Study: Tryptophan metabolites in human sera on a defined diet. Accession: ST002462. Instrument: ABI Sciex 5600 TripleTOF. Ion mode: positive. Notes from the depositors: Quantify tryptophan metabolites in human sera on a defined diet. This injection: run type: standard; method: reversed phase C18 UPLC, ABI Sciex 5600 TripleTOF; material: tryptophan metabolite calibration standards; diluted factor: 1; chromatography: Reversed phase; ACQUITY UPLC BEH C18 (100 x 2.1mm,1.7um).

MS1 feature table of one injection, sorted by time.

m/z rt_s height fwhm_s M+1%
137.110 1065 7.4e1 37 -
137.073 1065 6.5e1 23 -
84.004 1067 2.3e2 21 -
273.201 1067 2.1e2 41 -
138.991 1067 1.7e2 37 -
213.137 1067 1.6e2 11 -
70.996 1067 1.5e2 11 -
181.105 1067 1.4e2 37 -
88.082 1067 1.1e2 57 -
81.058 1067 1.0e2 34 -
358.189 1067 9.9e1 16 -
88.119 1067 9.8e1 23 -
130.978 1067 9.6e1 57 -
61.011 1067 9.2e1 18 -
138.142 1067 9.0e1 34 -
74.066 1067 8.4e1 44 -
84.952 1067 8.1e1 23 -
102.136 1067 8.0e1 60 -
113.045 1067 7.7e1 25 -
149.109 1067 7.1e1 80 -
80.951 1067 6.8e1 28 -
102.100 1070 8.9e1 51 -
215.150 1072 2.2e2 51 -
242.312 1072 1.7e2 30 -
383.346 1072 1.7e2 30 -
251.156 1072 1.5e2 71 -
194.139 1072 1.5e2 25 -
399.353 1072 1.3e2 28 -
355.156 1072 1.2e2 32 -
351.224 1072 1.2e2 28 -
420.375 1072 1.1e2 28 -
255.263 1072 1.1e2 25 -
416.332 1072 1.1e2 18 -
350.296 1072 1.1e2 23 -
235.125 1072 9.7e1 30 -
397.237 1072 9.5e1 18 -
240.223 1072 9.3e1 21 -
339.186 1072 9.1e1 18 -
216.949 1072 6.9e1 25 -
135.094 1072 6.9e1 41 -
135.131 1072 5.6e1 25 -
90.515 1076 2.2e2 53 -
188.075 1076 2.0e2 37 -
171.118 1076 2.0e2 34 -
220.138 1076 1.8e2 30 -
279.128 1076 1.8e2 85 -
295.188 1076 1.7e2 41 -
241.280 1076 1.7e2 37 -
280.195 1076 1.4e2 39 -
101.973 1076 1.3e2 51 -
117.970 1076 1.3e2 21 -
197.137 1076 1.1e2 39 -
91.512 1076 1.1e2 25 -
165.108 1076 9.3e1 30 -
167.123 1076 9.1e1 44 -
293.210 1076 9.1e1 25 -
204.160 1076 8.9e1 16 -
293.173 1076 7.8e1 32 -
184.909 1076 7.4e1 30 -
111.127 1076 7.2e1 57 -
117.080 1076 7.1e1 30 -
148.128 1076 5.2e1 23 -
367.348 1079 2.4e2 25 -
235.197 1079 2.4e2 44 -
283.210 1079 2.3e2 21 -
199.117 1079 2.2e2 48 -
158.979 1079 2.2e2 34 -
113.143 1079 2.2e2 21 -
341.137 1079 2.2e2 16 -
234.119 1079 2.2e2 21 -
487.424 1079 2.1e2 28 -
187.081 1079 2.0e2 55 -
220.206 1079 1.9e2 48 -
136.075 1079 1.9e2 60 -
384.376 1079 1.8e2 23 -
103.965 1079 1.8e2 21 -
213.134 1079 1.8e2 34 -
139.125 1079 1.6e2 9 -
271.148 1079 1.6e2 30 -
267.153 1079 1.6e2 44 -
128.971 1079 1.6e2 14 -
309.172 1079 1.5e2 28 -
157.100 1079 1.5e2 62 -
153.107 1079 1.5e2 44 -
373.322 1079 1.5e2 28 -
209.104 1079 1.5e2 41 -
211.193 1079 1.5e2 32 -
371.276 1079 1.5e2 21 -
109.076 1079 1.4e2 21 -
145.969 1079 1.4e2 37 -
325.204 1079 1.4e2 18 -
257.167 1079 1.4e2 16 -
151.129 1079 1.2e2 23 -
372.149 1079 1.2e2 18 -
215.114 1079 1.1e2 30 -
139.054 1079 1.1e2 53 -
207.161 1079 1.1e2 30 -
193.106 1079 1.0e2 60 -
367.220 1079 1.0e2 28 -
171.098 1079 9.9e1 23 -
